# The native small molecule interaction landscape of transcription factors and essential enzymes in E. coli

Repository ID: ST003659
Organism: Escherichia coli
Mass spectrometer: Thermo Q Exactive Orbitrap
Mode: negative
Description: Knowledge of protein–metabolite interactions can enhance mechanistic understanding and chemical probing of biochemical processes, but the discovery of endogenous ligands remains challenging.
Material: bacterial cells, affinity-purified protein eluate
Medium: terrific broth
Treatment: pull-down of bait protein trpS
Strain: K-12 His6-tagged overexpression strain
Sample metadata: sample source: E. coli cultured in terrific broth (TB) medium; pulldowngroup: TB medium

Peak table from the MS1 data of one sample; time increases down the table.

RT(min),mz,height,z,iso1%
4.04,161.063,1.4e4,-,-
4.06,125.899,1.0e5,-,-
4.06,210.113,4.5e4,-,-
4.06,351.166,3.7e4,-,-
4.06,202.108,3.7e4,-,-
4.06,166.123,3.4e4,-,-
4.06,349.186,3.2e4,-,-
4.06,158.992,1.8e4,-,-
4.06,409.207,1.7e4,-,-
4.06,196.061,1.7e4,-,-
4.06,204.087,1.6e4,-,-
4.06,157.013,1.6e4,-,-
4.06,226.108,1.5e4,-,-
4.06,319.139,1.4e4,-,-
4.11,253.082,1.2e5,-,-
4.11,214.144,2.8e4,-,-
4.11,287.150,2.0e4,-,-
4.11,193.049,1.5e4,-,-
4.11,167.107,1.3e4,-,-
4.13,281.160,1.5e4,-,-
4.15,309.170,4.1e4,-,-
4.15,174.949,1.9e4,-,-
4.15,285.098,1.2e4,-,-
4.15,210.040,1.2e4,-,-
4.17,233.924,2.0e4,-,-
4.17,212.092,1.7e4,-,-
4.17,195.050,1.5e4,-,-
4.17,245.066,1.5e4,-,-
4.17,365.181,1.3e4,-,-
4.19,118.941,1.4e4,-,-
4.21,223.097,1.4e4,-,-
4.23,405.212,3.1e4,-,-
4.23,170.035,2.2e4,-,-
4.23,127.002,1.3e4,-,-
4.26,393.213,6.1e4,-,-
4.26,311.186,5.9e4,-,-
4.26,116.938,2.1e4,-,-
4.26,261.098,1.4e4,-,-
4.26,207.102,1.4e4,-,-
4.28,313.165,1.6e4,-,-
4.28,226.108,1.3e4,-,-
4.28,180.102,1.3e4,-,-
4.30,247.170,1.5e4,-,-
4.32,194.045,8.9e4,-,-
4.32,350.838,1.5e4,-,-
4.34,121.031,3.6e4,-,-
4.34,116.042,1.6e4,-,-
4.34,107.016,1.2e4,-,-
4.34,176.894,1.2e4,-,-
4.36,186.084,1.4e4,-,-
4.36,189.127,1.3e4,-,-
4.36,137.096,1.2e4,-,-
4.38,187.133,3.3e4,-,-
4.38,194.988,1.9e4,-,-
4.38,174.949,1.9e4,-,-
4.38,227.004,1.9e4,-,-
4.38,216.829,1.8e4,-,-
4.38,154.964,1.7e4,-,-
4.38,152.107,1.2e4,-,-
4.40,456.803,1.9e4,-,-
4.40,134.046,1.6e4,-,-
4.43,313.129,1.9e4,-,-
4.43,407.228,1.7e4,-,-
4.45,226.006,2.5e4,-,-
4.45,182.008,2.1e4,-,-
4.45,130.991,1.8e4,-,-
4.45,255.160,1.3e4,-,-
4.47,198.113,1.1e5,-,-
4.47,154.122,2.6e4,-,-
4.49,209.154,1.7e4,-,-
4.49,162.981,1.5e4,-,-
4.49,250.144,1.5e4,-,-
4.49,270.215,1.4e4,-,-
4.49,311.186,1.3e4,-,-
4.51,235.072,4.6e4,-,-
4.51,221.066,1.3e4,-,-
4.55,146.986,6.7e4,-,-
4.55,210.983,2.1e4,-,-
4.55,230.945,1.6e4,-,-
4.55,327.145,1.5e4,-,-
4.57,165.091,1.6e4,-,-
4.57,167.107,1.5e4,-,-
4.57,281.139,1.4e4,-,-
4.57,157.013,1.3e4,-,-
4.60,201.149,1.4e4,-,-
4.62,255.160,1.7e4,-,-
4.62,171.846,1.6e4,-,-
4.62,133.065,1.6e4,-,-
4.64,226.071,5.1e4,-,-
4.64,451.255,2.6e4,-,-
4.64,279.087,2.4e4,-,-
4.64,271.155,2.2e4,-,-
4.64,226.108,1.6e4,-,-
4.64,117.044,1.4e4,-,-
4.64,223.097,1.2e4,-,-
4.66,228.160,1.1e5,-,-
4.66,207.138,6.5e4,-,-
4.66,109.028,1.5e4,-,-
4.68,107.016,1.5e4,-,-
4.70,111.019,4.5e4,-,-
